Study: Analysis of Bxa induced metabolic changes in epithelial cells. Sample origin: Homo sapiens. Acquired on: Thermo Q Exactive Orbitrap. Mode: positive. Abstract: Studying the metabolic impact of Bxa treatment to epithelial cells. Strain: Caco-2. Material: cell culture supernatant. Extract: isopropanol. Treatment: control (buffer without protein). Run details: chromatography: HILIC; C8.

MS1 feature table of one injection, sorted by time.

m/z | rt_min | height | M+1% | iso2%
198.149 | 1.90 | 2.4e4 | - | -
245.138 | 1.90 | 2.4e4 | - | -
194.081 | 1.90 | 2.3e4 | - | -
127.015 | 1.90 | 2.3e4 | - | -
302.269 | 1.90 | 2.3e4 | - | -
216.159 | 1.90 | 2.3e4 | - | -
300.290 | 1.90 | 2.2e4 | - | -
440.359 | 1.90 | 2.2e4 | - | -
180.175 | 1.90 | 2.1e4 | - | -
454.374 | 1.90 | 2.0e4 | - | -
466.411 | 1.90 | 2.0e4 | - | -
488.359 | 1.90 | 1.9e4 | - | -
173.081 | 1.91 | 6.2e4 | - | -
173.201 | 1.91 | 3.4e4 | - | -
399.028 | 1.91 | 3.1e4 | - | -
128.143 | 1.91 | 2.9e4 | - | -
100.112 | 1.91 | 2.3e4 | - | -
281.113 | 1.91 | 2.2e4 | - | -
369.352 | 1.92 | 2.5e4 | - | -
637.306 | 1.92 | 2.3e4 | - | -
614.484 | 1.94 | 1.8e5 | 34 | 9
188.958 | 1.94 | 1.1e5 | - | -
207.159 | 1.94 | 8.6e4 | 11 | -
141.000 | 1.94 | 3.7e4 | - | -
557.446 | 1.94 | 2.9e4 | - | -
199.046 | 1.94 | 2.6e4 | - | -
608.060 | 1.94 | 2.0e4 | - | -
147.931 | 1.95 | 1.6e5 | - | -
149.931 | 1.95 | 1.6e5 | - | -
658.511 | 1.95 | 1.5e5 | 36 | 8
600.469 | 1.95 | 1.2e5 | 35 | 7
190.957 | 1.95 | 9.4e4 | - | -
644.495 | 1.95 | 8.6e4 | 33 | 10
672.526 | 1.95 | 4.7e4 | 43 | -
626.339 | 1.95 | 3.5e4 | 31 | -
212.074 | 1.95 | 2.3e4 | - | -
88.064 | 1.95 | 2.1e4 | - | -
158.027 | 1.95 | 1.2e5 | 7 | -
716.552 | 1.95 | 2.0e4 | - | -
445.055 | 1.96 | 3.7e4 | - | -
